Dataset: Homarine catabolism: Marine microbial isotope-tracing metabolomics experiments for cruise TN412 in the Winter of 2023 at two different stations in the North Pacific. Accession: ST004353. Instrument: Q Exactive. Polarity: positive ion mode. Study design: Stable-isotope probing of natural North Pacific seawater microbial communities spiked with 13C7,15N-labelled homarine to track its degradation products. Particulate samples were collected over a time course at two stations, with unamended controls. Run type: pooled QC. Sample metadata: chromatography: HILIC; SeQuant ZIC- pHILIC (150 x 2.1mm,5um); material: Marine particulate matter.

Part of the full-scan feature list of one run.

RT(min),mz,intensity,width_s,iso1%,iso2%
11.03,79.022,3.2e4,11,-,-
11.04,607.060,2.9e5,20,-,-
11.04,395.048,2.2e5,30,-,-
11.04,447.052,1.6e5,24,-,-
11.04,167.093,1.1e5,8,-,-
11.04,151.083,1.0e5,8,-,-
11.04,170.994,8.4e4,48,-,-
11.04,712.569,7.7e4,10,-,-
11.04,167.087,6.1e4,8,-,-
11.04,416.557,5.5e4,26,-,-
11.04,250.068,4.9e4,9,-,-
11.04,122.085,3.9e4,8,-,-
11.04,144.066,3.2e4,7,-,-
11.06,168.090,2.8e5,8,-,-
11.06,162.076,2.6e5,9,16,26
11.06,417.555,1.3e5,20,-,-
11.06,344.041,1.0e5,28,-,-
11.06,134.081,9.3e4,7,-,-
11.06,708.074,7.2e4,21,-,-
11.06,551.561,6.7e4,12,-,-
11.06,714.565,6.6e4,21,-,-
11.06,98.061,4.8e4,9,-,-
11.06,504.012,4.5e4,21,-,-
11.06,553.537,3.3e4,7,-,-
11.07,605.063,2.8e5,26,-,-
11.07,658.067,2.5e5,28,-,-
11.07,392.051,9.4e4,16,-,-
11.07,168.096,8.6e4,9,-,-
11.07,449.049,7.2e4,26,-,-
11.07,611.055,7.2e4,18,-,-
11.07,265.177,6.9e4,16,-,-
11.07,209.987,6.9e4,22,-,-
11.07,715.564,5.7e4,14,-,-
11.07,823.067,3.1e4,14,-,-
11.09,104.074,1.2e5,9,-,-
11.09,166.957,7.1e4,32,-,-
11.09,183.034,5.9e4,21,-,-
11.09,103.071,3.7e4,8,-,-
11.09,234.041,3.6e4,21,-,-
11.09,874.569,3.6e4,13,-,-
11.09,523.562,3.3e4,6,-,-
11.09,150.079,3.1e4,5,-,-
11.10,181.038,2.1e5,31,-,-
11.10,420.551,1.2e5,20,-,-
11.10,71.038,1.1e5,25,-,-
11.10,189.123,6.2e4,7,-,-
11.10,474.552,5.7e4,17,-,-
11.10,710.571,4.4e4,15,-,-
11.10,314.544,4.2e4,10,-,-
11.10,524.560,3.9e4,22,-,-
11.12,193.127,5.4e4,11,-,-
11.13,473.554,8.9e4,16,-,-
11.13,471.557,8.9e4,19,-,-
11.13,553.559,6.5e4,24,-,-
11.13,740.567,5.8e4,10,-,-
11.13,873.573,5.4e4,8,-,-
11.13,659.063,5.3e4,10,-,-
11.13,548.066,5.2e4,17,-,-
11.13,821.069,3.9e4,14,-,-
11.13,577.564,3.1e4,19,-,-
11.15,550.063,3.2e5,23,-,-
11.15,606.062,1.9e5,20,-,-
11.15,418.553,1.8e5,20,-,-
11.15,872.077,1.7e5,16,-,-
11.15,603.066,1.6e5,25,-,-
11.15,311.549,1.3e5,14,-,-
11.15,608.059,1.3e5,22,-,-
11.15,723.052,1.3e5,30,-,-
11.15,164.092,1.1e5,14,-,-
11.15,289.041,1.0e5,30,-,-
11.15,364.552,9.9e4,17,-,-
11.15,397.045,7.3e4,19,-,-
11.15,711.570,5.9e4,22,-,-
11.15,470.559,5.8e4,7,-,-
11.15,174.995,5.2e4,43,-,-
11.15,666.055,5.0e4,17,-,-
11.15,739.569,4.8e4,8,-,-
11.15,527.556,4.5e4,16,-,-
11.15,211.984,4.4e4,30,-,-
11.15,149.117,3.9e4,16,-,-
11.15,93.041,3.7e4,43,-,-
11.15,506.010,3.7e4,57,-,-
11.17,503.051,3.5e5,27,-,-
11.17,442.060,3.0e5,28,-,-
11.17,660.064,2.6e5,29,10,88
11.17,339.048,1.8e5,25,-,-
11.17,609.057,1.7e5,26,32,-
11.17,656.070,1.5e5,24,-,-
11.17,365.550,1.2e5,18,-,-
11.17,604.065,1.1e5,19,-,-
11.17,664.058,9.7e4,31,-,-
11.17,505.048,9.3e4,31,-,-
11.17,310.550,8.1e4,20,-,-
11.17,313.546,7.8e4,14,-,-
11.17,525.559,7.2e4,14,-,-
11.17,97.089,6.2e4,26,-,-
11.17,367.548,6.1e4,6,-,-
11.17,230.047,5.1e4,18,-,-
11.17,654.072,4.1e4,20,-,-
11.17,738.570,3.7e4,14,-,-
11.17,390.055,3.6e4,14,-,-
11.17,716.564,3.3e4,8,-,-
11.17,872.575,3.2e4,5,-,-
11.18,283.050,3.2e5,25,-,-
11.18,874.074,2.3e5,22,64,59
11.18,495.063,2.3e5,25,-,-
11.18,873.075,1.9e5,21,-,-
11.18,389.056,1.7e5,28,-,-
11.18,366.549,9.4e4,18,-,-
11.18,341.045,9.4e4,20,-,-
11.18,170.958,7.4e4,43,-,-
11.18,554.557,6.3e4,9,-,-
11.18,363.553,6.1e4,32,-,-
11.18,73.035,4.8e4,20,-,-
11.18,742.563,4.7e4,6,-,-
11.18,132.984,3.9e4,8,-,-
11.18,718.541,3.2e4,6,-,-
11.18,475.551,3.1e4,5,-,-
11.18,168.954,3.0e4,33,-,-
11.20,287.044,3.1e5,27,-,-
11.20,154.980,2.0e5,47,-,-
11.20,472.555,1.0e5,22,-,-
11.20,337.051,9.6e4,22,-,-
11.20,394.048,7.2e4,17,-,-
11.20,421.549,7.2e4,16,-,-
11.20,88.064,6.2e4,27,-,-
11.20,232.044,5.4e4,18,-,-
11.20,368.546,3.3e4,9,-,-
11.21,450.048,2.2e5,32,-,-
11.21,419.552,1.5e5,24,-,-
11.21,720.056,1.0e5,28,-,-
11.21,312.547,9.5e4,18,-,-
11.21,117.955,7.4e4,15,-,-
11.21,443.058,7.2e4,7,-,-
11.21,526.557,6.0e4,5,-,-
11.21,134.100,5.6e4,12,-,-
11.21,502.052,4.6e4,27,-,-
11.21,183.984,4.1e4,8,-,-
11.21,133.968,3.5e4,34,-,-
11.21,205.986,3.4e4,30,-,-
11.23,194.010,2.5e5,50,12,88
11.23,219.047,3.0e4,8,-,-
11.24,152.983,2.8e5,43,-,-
11.24,150.076,7.8e4,10,-,-
11.24,172.991,7.3e4,43,-,-
11.24,156.978,6.5e4,19,-,-
11.24,198.004,6.5e4,11,-,-
11.24,164.960,5.8e4,35,-,-
11.24,60.058,4.5e4,14,-,-
11.24,275.135,4.3e4,21,-,-
11.26,115.958,2.3e5,45,-,-
11.26,168.961,1.3e5,34,-,-
11.26,158.981,1.2e5,36,-,-
11.26,109.102,3.8e4,18,-,-
11.27,156.984,3.4e5,52,-,-
11.27,73.077,3.1e5,4,-,-
11.27,104.107,2.0e5,12,-,-
11.27,198.011,1.6e5,37,-,-
11.27,173.092,1.2e5,8,-,-
11.27,113.109,1.1e5,12,-,-
11.27,161.092,1.1e5,9,-,-
11.27,101.071,8.8e4,5,-,-
11.27,81.045,7.0e4,213,-,-
11.27,200.008,5.7e4,22,-,-
11.27,191.074,5.3e4,14,-,-
11.27,112.051,3.4e4,11,-,-
11.29,182.033,3.2e5,16,-,-
11.29,74.061,1.8e5,86,-,-
11.29,184.030,1.4e5,11,-,-
11.29,180.105,1.4e5,10,-,-
11.29,179.102,1.2e5,10,-,-
11.29,159.017,1.0e5,20,-,-
11.29,158.081,5.4e4,14,-,-
11.29,97.017,4.4e4,7,-,-
11.29,278.141,4.1e4,5,-,-
11.29,161.014,3.9e4,33,-,-
11.29,251.108,3.7e4,7,-,-
11.29,213.094,3.6e4,18,-,-
11.30,253.142,1.9e5,10,-,-
11.30,198.097,1.4e5,4,-,-
11.30,198.965,8.1e4,6,-,-
11.30,292.785,8.1e4,4,-,-
11.30,182.067,7.6e4,12,-,-
11.30,102.055,7.5e4,11,-,-
11.30,191.103,7.4e4,10,-,-
11.30,217.894,6.6e4,5,-,-
11.30,176.868,6.5e4,4,-,-
11.30,200.962,5.6e4,5,-,-
11.30,157.939,5.3e4,10,-,-
11.30,197.117,5.0e4,6,-,-
11.30,215.897,4.8e4,4,-,-
11.30,99.980,4.7e4,10,-,-
11.30,232.829,4.7e4,4,-,-
11.30,159.936,3.9e4,6,-,-
11.30,253.187,3.2e4,6,-,-
11.30,234.185,3.1e4,13,-,-
11.32,82.946,1.5e5,7,-,-
11.32,175.108,1.1e5,11,-,-
11.32,130.086,1.1e5,12,-,-
11.32,250.128,6.9e4,14,-,-
